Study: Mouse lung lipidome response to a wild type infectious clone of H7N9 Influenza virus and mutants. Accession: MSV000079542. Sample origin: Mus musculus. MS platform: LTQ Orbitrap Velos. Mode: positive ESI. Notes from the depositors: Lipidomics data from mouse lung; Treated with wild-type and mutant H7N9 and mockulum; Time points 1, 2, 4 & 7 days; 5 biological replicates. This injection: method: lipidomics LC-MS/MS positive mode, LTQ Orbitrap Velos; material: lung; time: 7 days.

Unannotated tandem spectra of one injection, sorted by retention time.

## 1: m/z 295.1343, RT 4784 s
206.9771 999
224.9697 81
235.1492 46
237.0365 318
277.1412 305

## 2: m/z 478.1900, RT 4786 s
100.1115 999
149.0441 293
155.8755 108
171.9389 112
195.0265 146
221.0839 161
222.0863 134
223.0787 203
260.8147 118
272.7694 145
297.0985 223
301.0545 168
324.3066 165
371.1180 264
392.7439 140
403.3891 119
419.8463 233
422.9365 144
430.4794 108

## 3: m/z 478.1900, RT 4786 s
371.1094 174
433.3287 378
445.2071 63
460.9812 999

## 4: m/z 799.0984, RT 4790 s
100.1114 72
146.9804 139
164.0070 41
184.0720 999
185.0767 82
264.2592 52
314.9207 102
428.0595 90
429.0618 312
491.2090 53
548.4486 42
593.5900 65
739.5612 48

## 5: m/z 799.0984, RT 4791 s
183.9646 152
193.0710 44
313.1510 42
349.2539 44
397.1605 42
410.8943 68
429.1434 88
501.5115 52
547.4332 53
553.4986 68
579.4379 43
604.9784 152
635.7220 44
653.3288 51
655.5200 63
656.6187 53
657.6327 185
658.5980 57
669.5377 76
675.4242 96
687.6920 58
711.7073 69
737.7628 46
738.6167 96
739.6053 999
740.7057 440
741.6425 97
753.6437 126
755.0283 66
755.8182 122
756.6591 55
763.6163 124
765.6199 81
780.6788 462
781.7997 645
782.7756 75

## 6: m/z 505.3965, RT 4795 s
227.1034 41
265.2762 41
281.0955 60
283.2598 42
341.3754 65
375.3859 42
381.6846 53
417.4429 84
431.4568 51
442.0582 55
445.4026 245
447.2224 192
447.9875 46
459.5151 68
461.3615 85
463.4361 95
469.4010 186
487.4354 999
497.0118 105

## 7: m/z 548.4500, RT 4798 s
123.0820 55
270.2197 42
296.2258 53
305.2127 112
306.1470 175
309.2543 44
341.3289 75
418.3597 109
430.3613 50
435.3835 58
447.3946 64
448.4195 196
449.3571 499
460.2921 46
463.2628 58
464.2822 40
472.4488 62
474.4636 80
475.5222 101
485.4434 48
488.3636 222
489.2946 74
490.3387 228
491.1276 49
493.2407 57
502.5359 51
503.4817 52
504.5415 83
512.5094 70
513.3286 108
518.7081 42
530.4425 999
531.3466 525
540.1982 41

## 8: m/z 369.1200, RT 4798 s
106.0857 48
147.0648 68
149.0441 999
167.0545 220
225.0418 44
281.0497 358
299.0602 455
327.0764 135
369.1209 57

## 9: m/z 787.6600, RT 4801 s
184.0511 999
727.7972 85
728.7087 52
729.7018 44
768.9036 61
769.7950 429
770.8354 65

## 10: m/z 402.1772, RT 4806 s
100.0730 184
295.2131 48
342.2697 42
357.2408 61
360.2509 41
365.4250 58
366.3757 79
367.2261 61
383.3557 241
384.2818 319
385.1645 999

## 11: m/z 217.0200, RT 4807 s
109.1077 41
115.0250 43
146.0743 41
147.1051 71
155.0653 423
156.1536 45
157.1089 999
158.0346 300
159.1006 108
161.1297 193
173.1164 604
175.1004 182
176.0210 218
185.1396 65
189.1750 131
198.0361 54
199.1391 747
200.1776 196

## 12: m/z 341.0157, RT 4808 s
97.0826 49
109.1470 49
113.0479 42
123.0207 74
125.1462 41
137.0110 135
179.1120 45
181.1614 55
183.0901 55
193.1226 90
209.0793 160
211.1902 57
235.1888 78
249.1284 54
251.2279 64
253.1664 107
259.1699 46
267.2490 82
279.1793 53
280.2117 96
281.1936 770
282.1964 54
283.1743 71
294.3076 43
295.2853 163
299.1895 344
304.3701 48
305.2186 167
312.8922 71
322.2007 255
323.2082 999
324.2448 174
325.0959 149
326.0082 91
